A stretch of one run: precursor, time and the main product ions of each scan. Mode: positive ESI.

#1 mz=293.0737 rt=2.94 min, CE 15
m/z 110.072/77 120.078/154 150.916/81 159.027/999 160.023/184 160.031/789 161.073/180 197.027/87 208.975/112 262.992/83

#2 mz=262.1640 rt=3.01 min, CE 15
m/z 126.947/331 137.046/999 144.102/607 147.959/208 190.963/768 190.969/161 192.980/967 192.985/251 208.978/241 262.165/386

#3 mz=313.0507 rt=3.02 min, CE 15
m/z 103.053/43 130.052/66 140.014/86 140.019/53 147.992/33 166.034/61 181.009/999 181.015/197 182.014/55 185.099/33

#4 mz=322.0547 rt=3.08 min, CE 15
m/z 100.077/728 110.094/714 117.033/771 136.064/947 145.033/810 174.992/714 177.048/742 190.969/757 192.138/999 286.793/771

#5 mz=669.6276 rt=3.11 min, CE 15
m/z 248.056/59 509.151/121 577.262/71 627.294/61 653.630/63 654.960/105 655.296/84 659.960/61 664.292/87 669.631/999

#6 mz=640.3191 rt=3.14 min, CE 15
m/z 181.008/766 210.050/483 346.018/544 470.690/366 475.098/999 479.719/377 532.936/361 574.588/433 590.372/427 634.629/539

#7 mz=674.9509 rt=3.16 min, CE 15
m/z 149.999/564 153.054/507 210.051/999 277.147/471 335.041/500 366.001/621 483.210/478 521.909/500 522.692/599 609.749/492

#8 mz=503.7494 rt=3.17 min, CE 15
m/z 129.103/972 192.977/634 210.049/573 249.970/583 250.988/999 262.987/644 264.004/798 314.178/685 470.745/880 487.242/604

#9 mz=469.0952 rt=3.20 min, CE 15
m/z 105.073/22 174.991/56 175.002/178 176.999/41 177.034/30 187.019/27 239.036/24 358.665/25 386.003/22 469.095/999

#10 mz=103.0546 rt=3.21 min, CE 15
m/z 103.055/999

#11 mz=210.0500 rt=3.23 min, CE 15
m/z 112.914/322 120.043/322 132.904/999 149.906/429 149.959/311 150.917/311 152.907/310 154.057/472 164.956/300 192.106/300

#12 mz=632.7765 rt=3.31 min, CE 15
m/z 142.947/188 222.915/323 250.095/310 303.020/317 318.935/222 377.054/385 382.983/244 392.032/999 393.034/210 506.094/278

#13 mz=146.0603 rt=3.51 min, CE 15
m/z 117.057/498 117.061/690 118.056/294 118.062/629 118.067/999 118.105/202 119.061/241 119.070/307 128.053/317 132.043/248

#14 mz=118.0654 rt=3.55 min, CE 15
m/z 103.053/212 103.057/52 118.066/999

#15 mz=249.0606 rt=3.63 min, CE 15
m/z 119.035/145 132.902/36 136.062/999 149.906/33 149.911/30 150.916/51 162.077/67 167.914/54 200.107/51 249.063/63

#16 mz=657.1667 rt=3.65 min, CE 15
m/z 130.049/415 178.040/184 231.043/413 232.046/209 249.061/291 582.224/999 583.219/226 612.240/587 613.232/504 651.351/177

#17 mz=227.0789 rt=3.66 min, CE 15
m/z 100.020/229 100.024/474 127.031/999 130.067/266 131.073/244 149.903/248 149.908/464 150.915/304 198.013/199 201.062/249

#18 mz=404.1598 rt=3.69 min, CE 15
m/z 148.006/207 164.001/246 165.010/135 191.997/310 192.056/180 207.080/338 301.098/142 317.092/999 318.094/190 404.160/98

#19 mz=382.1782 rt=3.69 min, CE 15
m/z 125.017/65 126.025/266 127.031/54 170.074/28 185.098/999 186.102/132 187.094/40 338.186/30

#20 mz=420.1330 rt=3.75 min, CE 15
m/z 110.072/331 163.979/121 207.968/207 208.031/134 212.110/108 223.051/159 267.041/117 333.066/999 372.695/110 420.129/146

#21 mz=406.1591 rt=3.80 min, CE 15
m/z 120.079/320 136.932/457 150.004/349 193.999/495 207.078/325 243.149/335 318.096/999 319.086/375 319.095/621 393.205/349

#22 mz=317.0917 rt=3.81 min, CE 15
m/z 110.074/985 129.104/909 138.068/729 145.862/904 163.003/761 176.969/999 180.890/979 195.881/936 251.113/761 278.856/714

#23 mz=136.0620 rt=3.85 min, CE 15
m/z 106.064/186 109.078/267 110.035/407 119.036/999 136.060/964

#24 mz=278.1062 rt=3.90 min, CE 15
m/z 112.023/114 122.072/181 124.087/76 129.070/44 171.035/81 173.053/198 183.035/58 201.046/999 202.052/101 250.111/55

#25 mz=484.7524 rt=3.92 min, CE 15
m/z 136.062/544 234.996/358 238.998/353 250.823/358 274.056/999 278.042/336 349.998/387 355.071/381 440.248/319 476.245/495

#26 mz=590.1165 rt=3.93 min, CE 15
m/z 212.929/225 317.022/460 443.058/424 443.068/716 461.067/320 461.075/485 504.600/257 528.591/234 572.105/619 590.118/999

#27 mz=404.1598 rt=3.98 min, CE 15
m/z 148.008/153 149.016/97 164.002/225 165.010/148 191.995/137 192.056/167 207.080/146 301.092/96 317.091/999 318.100/160

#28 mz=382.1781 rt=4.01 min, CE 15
m/z 104.109/35 126.026/327 136.063/65 138.133/32 185.098/999 186.100/189 187.097/29 252.990/32 261.106/30 271.184/32

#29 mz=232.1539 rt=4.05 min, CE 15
m/z 130.047/697 132.903/999 150.911/571 150.916/676 157.974/599 162.077/461 173.935/506 177.052/510 191.972/677 204.090/608

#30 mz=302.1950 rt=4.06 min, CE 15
m/z 133.103/471 149.048/539 162.077/575 167.094/746 171.861/597 175.120/689 184.093/471 202.108/678 272.096/735 286.782/999

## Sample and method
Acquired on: Waters SYNAPT G2-S
